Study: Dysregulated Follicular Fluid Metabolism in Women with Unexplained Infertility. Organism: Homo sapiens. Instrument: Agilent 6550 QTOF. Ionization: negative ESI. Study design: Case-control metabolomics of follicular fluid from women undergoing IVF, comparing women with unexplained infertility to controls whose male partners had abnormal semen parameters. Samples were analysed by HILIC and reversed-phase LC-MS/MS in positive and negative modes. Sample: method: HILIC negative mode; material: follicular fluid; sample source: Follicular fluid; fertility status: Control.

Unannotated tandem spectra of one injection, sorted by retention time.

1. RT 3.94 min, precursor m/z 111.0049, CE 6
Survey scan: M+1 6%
110.9503 100
111.0033 47

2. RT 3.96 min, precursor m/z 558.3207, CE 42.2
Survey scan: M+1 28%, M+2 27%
111.0053 2
124.9981 3
146.0496 3
152.9870 3
168.0357 3
224.0643 13
242.0678 3
279.2243 2
281.2009 2
281.2411 14
283.2564 100
284.2626 31
292.9253 3

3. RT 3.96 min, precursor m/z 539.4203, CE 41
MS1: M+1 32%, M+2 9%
111.0059 4
115.0332 3
141.1242 4
143.0300 2
151.9511 3
168.0330 3
168.9901 2
171.0155 2
171.0913 3
179.1723 2
224.0615 6
242.0706 2
255.1802 4
255.2267 100
256.2298 17
257.2281 5
279.2289 4
280.2258 2
297.2345 11
298.2379 3
313.2290 4
315.2473 31
316.2480 3
335.2843 5
521.4097 6
522.4138 2
534.1049 2
539.4154 4

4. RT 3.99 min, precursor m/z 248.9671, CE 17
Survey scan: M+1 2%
136.8435 2
179.0014 1
210.9763 2
248.9668 100

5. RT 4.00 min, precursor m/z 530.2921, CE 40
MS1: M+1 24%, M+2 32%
152.9910 3
168.0381 4
224.0639 10
255.2263 100
256.2303 15

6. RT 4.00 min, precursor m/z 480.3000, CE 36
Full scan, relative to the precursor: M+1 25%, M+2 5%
127.0730 2
152.9884 3
168.0366 5
204.9858 2
209.8920 2
224.0247 2
224.0597 9
255.2262 100
256.2282 22
260.9932 2
262.0061 2
309.2257 2
445.3253 3

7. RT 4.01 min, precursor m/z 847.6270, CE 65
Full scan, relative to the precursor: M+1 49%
168.0376 100
169.0411 6
797.6328 3

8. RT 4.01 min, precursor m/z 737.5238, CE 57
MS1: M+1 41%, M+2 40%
168.0376 100
169.0389 5
687.5311 4

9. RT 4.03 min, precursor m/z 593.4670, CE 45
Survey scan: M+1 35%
125.0915 19
127.1068 11
141.1216 19
155.1015 12
171.0954 43
172.1032 11
201.1074 16
202.1097 12
204.9819 13
277.2107 26
279.2241 58
280.2296 20
281.2401 16
295.2173 19
297.2354 88
298.2362 28
313.2335 40
315.2469 100
316.2464 14
557.4512 22
559.4604 24
560.4579 11
575.4557 37
576.4602 23
577.4681 36
578.4352 15
578.4706 12
593.4617 28

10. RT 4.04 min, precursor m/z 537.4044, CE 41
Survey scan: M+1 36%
141.1241 5
171.0964 4
179.1700 4
223.1665 4
224.0629 5
242.0762 6
251.2251 4
255.2252 100
256.2292 8
279.2199 8
297.2347 13
315.2448 35
316.2477 5
333.2740 10
457.3941 5
475.4052 15
477.4200 5
493.3946 5
493.4178 8
495.4289 5
496.4324 4
501.3542 5
501.3876 10
503.4002 5
519.3879 16
520.3870 8
521.4070 8
537.4024 12

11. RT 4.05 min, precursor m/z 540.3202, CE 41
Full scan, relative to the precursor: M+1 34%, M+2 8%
100.0494 2
111.0050 4
125.0917 5
143.0296 5
152.9849 5
155.0999 2
168.0380 8
169.0088 7
224.0291 2
224.0637 14
225.0104 3
242.0487 2
242.0741 5
245.0718 3
255.2254 100
256.2286 14
257.2215 3
269.2381 3
280.2297 2
297.2358 5
298.2433 4
315.2471 3
316.2463 5
329.9891 3
427.0112 3
460.4148 2
505.4008 3
522.4006 3

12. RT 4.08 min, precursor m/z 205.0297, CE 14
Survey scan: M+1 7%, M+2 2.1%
100.0424 3
111.0049 100
112.0084 16
127.8659 3
143.0299 8
162.0410 4
180.0222 5
180.0362 3

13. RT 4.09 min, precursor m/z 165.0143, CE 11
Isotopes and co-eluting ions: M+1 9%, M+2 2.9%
106.0288 23
116.9651 28
116.9903 42
121.0249 100
121.0729 7
131.8552 60
132.8623 39

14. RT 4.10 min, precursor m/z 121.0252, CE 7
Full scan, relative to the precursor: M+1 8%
110.8398 12
121.0241 100

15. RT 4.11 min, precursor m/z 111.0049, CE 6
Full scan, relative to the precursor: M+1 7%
110.8953 65
110.9727 76
111.0007 100

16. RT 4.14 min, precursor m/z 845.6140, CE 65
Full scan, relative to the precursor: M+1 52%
168.0378 100
169.0416 4

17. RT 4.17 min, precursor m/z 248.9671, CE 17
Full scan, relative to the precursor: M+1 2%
131.0354 1
163.0581 2
205.1525 1
237.0360 1
248.9662 100

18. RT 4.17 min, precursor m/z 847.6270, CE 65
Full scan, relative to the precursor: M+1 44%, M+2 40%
168.0381 100
169.0420 6
170.0375 2

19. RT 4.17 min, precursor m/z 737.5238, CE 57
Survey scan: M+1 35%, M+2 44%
168.0385 100
169.0411 6
687.5256 3

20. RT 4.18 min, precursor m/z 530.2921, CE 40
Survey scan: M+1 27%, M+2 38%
152.9925 5
168.0391 3
224.0637 7
242.0733 4
255.2264 100
256.2299 17

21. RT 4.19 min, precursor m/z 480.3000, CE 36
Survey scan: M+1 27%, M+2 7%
111.0053 2
134.9847 3
142.0446 3
152.9916 3
153.9908 2
159.8188 2
168.0375 3
201.0466 2
224.0621 7
225.0729 2
234.9983 3
242.0352 3
242.0730 3
249.0230 2
251.9930 2
255.2260 100
256.2311 24
257.2332 2
310.9852 2
322.2813 2
373.9809 2
462.9512 2

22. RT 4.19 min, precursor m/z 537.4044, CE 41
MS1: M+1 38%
108.9867 3
115.0351 3
141.1228 2
201.1059 3
209.1449 3
224.0614 10
255.2264 100
256.2307 12
297.2367 7
307.7760 2
315.2448 17
316.2505 3
333.2717 7
359.2438 2
375.0970 2
385.9775 2
421.3625 4
475.4064 8
476.4135 7
493.3891 3
493.4114 2
495.4241 5
501.3323 2
501.3816 4
519.3887 12
520.3963 10
521.4104 6
537.4072 13

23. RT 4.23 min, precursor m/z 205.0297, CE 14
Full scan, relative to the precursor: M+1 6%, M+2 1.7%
111.0047 100
112.0093 32
116.9903 3
122.0067 3
132.0513 2
143.0329 9
143.1840 2
185.0037 5

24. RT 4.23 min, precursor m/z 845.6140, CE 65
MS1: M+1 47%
168.0380 100
169.0418 3

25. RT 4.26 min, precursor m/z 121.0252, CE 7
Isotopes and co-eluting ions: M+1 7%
121.0206 100
121.0541 18

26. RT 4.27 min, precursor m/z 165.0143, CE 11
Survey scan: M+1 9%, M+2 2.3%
104.0485 13
104.9954 8
121.0244 100
122.0905 22
132.8649 31
138.9657 11
139.0250 5
165.0112 8

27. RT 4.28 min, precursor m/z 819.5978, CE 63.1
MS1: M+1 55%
168.0381 100
169.0418 3
279.2269 6
283.2552 3

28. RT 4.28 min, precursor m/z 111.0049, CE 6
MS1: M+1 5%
110.8769 32
110.9972 100
111.0200 40

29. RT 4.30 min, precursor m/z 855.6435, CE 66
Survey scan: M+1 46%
168.0378 100
169.0412 6

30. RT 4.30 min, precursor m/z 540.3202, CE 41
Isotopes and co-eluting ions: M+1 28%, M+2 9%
111.0057 2
152.9905 3
168.0383 6
224.0590 5
242.0718 2
255.2255 100
256.2284 18
297.2344 2

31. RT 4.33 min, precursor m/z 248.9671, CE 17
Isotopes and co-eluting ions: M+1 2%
248.9312 12
248.9667 100
249.2301 1

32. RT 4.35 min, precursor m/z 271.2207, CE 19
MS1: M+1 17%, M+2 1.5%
121.0216 2
142.9885 3
165.0107 2
188.0434 8
189.0114 4
196.9921 4
198.1836 4
203.9894 3
204.9832 5
223.2003 14
225.2163 100
226.2067 9
226.2221 19
227.2175 7
253.2050 3

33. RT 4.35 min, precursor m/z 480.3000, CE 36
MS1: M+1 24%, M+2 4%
110.8914 3
152.9928 4
168.0401 4
224.0650 6
255.2257 100
256.2301 17
419.3785 2

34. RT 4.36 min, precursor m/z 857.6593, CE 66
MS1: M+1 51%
168.0381 100
169.0397 5

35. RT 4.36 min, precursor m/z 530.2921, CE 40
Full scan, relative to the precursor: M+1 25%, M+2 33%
168.0401 2
224.0616 3
255.2267 100
256.2292 21
257.2308 3

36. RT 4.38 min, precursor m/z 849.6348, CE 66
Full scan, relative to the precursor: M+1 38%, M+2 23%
108.8979 5
168.0383 100
169.0414 4
170.0407 3
402.9716 2
449.3053 3
542.9437 2

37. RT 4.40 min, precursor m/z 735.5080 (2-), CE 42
168.0379 100
169.0405 4
303.2242 2
685.5135 11
686.5171 5
687.5312 76
688.5332 21

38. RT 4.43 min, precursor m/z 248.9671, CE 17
123.0794 1
136.0031 1
183.0012 1
196.0120 1
205.1437 2
217.9775 1
221.0833 1
232.0166 2
248.9666 100

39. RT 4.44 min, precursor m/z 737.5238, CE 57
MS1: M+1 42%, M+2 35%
168.0379 100
169.0390 2
255.2287 3
279.2271 2
688.5350 2

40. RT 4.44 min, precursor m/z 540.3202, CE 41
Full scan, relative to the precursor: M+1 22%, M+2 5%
152.9918 3
224.0619 4
255.2260 100
256.2302 16

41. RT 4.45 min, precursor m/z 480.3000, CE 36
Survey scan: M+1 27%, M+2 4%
152.9899 3
224.0617 4
242.0726 2
255.2257 100
256.1965 5
256.2293 21

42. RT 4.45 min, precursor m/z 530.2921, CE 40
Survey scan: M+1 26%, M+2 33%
224.0638 5
255.2262 100
256.2299 18
257.2315 2

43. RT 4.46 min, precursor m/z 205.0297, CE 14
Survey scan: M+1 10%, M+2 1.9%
100.0424 4
111.0038 100
112.0088 19
115.0364 13
116.9911 5
119.0138 3
119.0409 5
143.0257 3
178.9888 5

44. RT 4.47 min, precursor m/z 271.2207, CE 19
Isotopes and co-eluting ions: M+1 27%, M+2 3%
104.9847 8
144.0101 8
149.0212 5
151.9875 10
169.0070 7
176.9966 6
191.1381 13
198.9851 3
202.9866 5
204.9808 6
208.9783 4
215.0068 6
221.1821 7
223.1799 7
224.2056 4
225.2152 100
226.1914 10
226.2186 34
226.2385 12
229.0755 8
229.0966 13
232.9419 4
232.9830 4
252.9693 12
253.2327 7
254.2255 5
254.9867 11
271.2222 20

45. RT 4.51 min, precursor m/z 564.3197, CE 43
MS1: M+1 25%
110.8944 5
134.9805 5
152.9896 8
168.0382 7
178.0195 3
224.0644 27
242.0739 7
243.0674 2
259.9735 2
279.2259 100
280.2275 15
281.1983 3
281.2411 69
282.2440 12
283.2118 3
283.2572 44
295.0107 3
302.9791 2
343.0038 2

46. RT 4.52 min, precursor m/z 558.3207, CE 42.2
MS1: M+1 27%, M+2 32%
152.9922 7
168.0365 8
224.0630 10
281.2404 10
282.2444 4
283.2568 100
284.2608 28
285.2606 3
440.9826 2

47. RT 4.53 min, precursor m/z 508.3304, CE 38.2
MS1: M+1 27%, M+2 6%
152.9915 5
168.0356 5
224.0640 10
283.2560 100
284.2599 25
285.2619 4

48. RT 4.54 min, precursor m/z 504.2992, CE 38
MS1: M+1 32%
102.9532 2
152.9921 8
168.0357 12
224.0624 19
227.1662 3
240.9625 2
242.0755 3
244.9833 2
279.2254 100
280.2285 16
281.2406 68
282.2061 3
282.2444 19
283.2558 50

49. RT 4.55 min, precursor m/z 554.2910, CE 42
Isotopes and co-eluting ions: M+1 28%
111.9335 2
152.9913 8
168.0382 9
224.0637 22
242.0730 7
255.2250 3
269.2407 5
279.2250 100
280.2278 18
281.2409 71
282.2415 12
283.2569 44

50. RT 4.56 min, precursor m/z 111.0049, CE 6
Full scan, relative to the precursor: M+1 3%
111.0042 100

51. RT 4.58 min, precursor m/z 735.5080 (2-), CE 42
108.8982 4
128.0017 2
128.9548 15
168.0376 100
255.2261 5
279.2245 11
283.2558 7
284.2591 3
303.2240 9
508.3340 2
509.3318 2
685.4372 2
685.5173 11
686.5211 4
687.4151 5
687.5308 69
688.5322 20
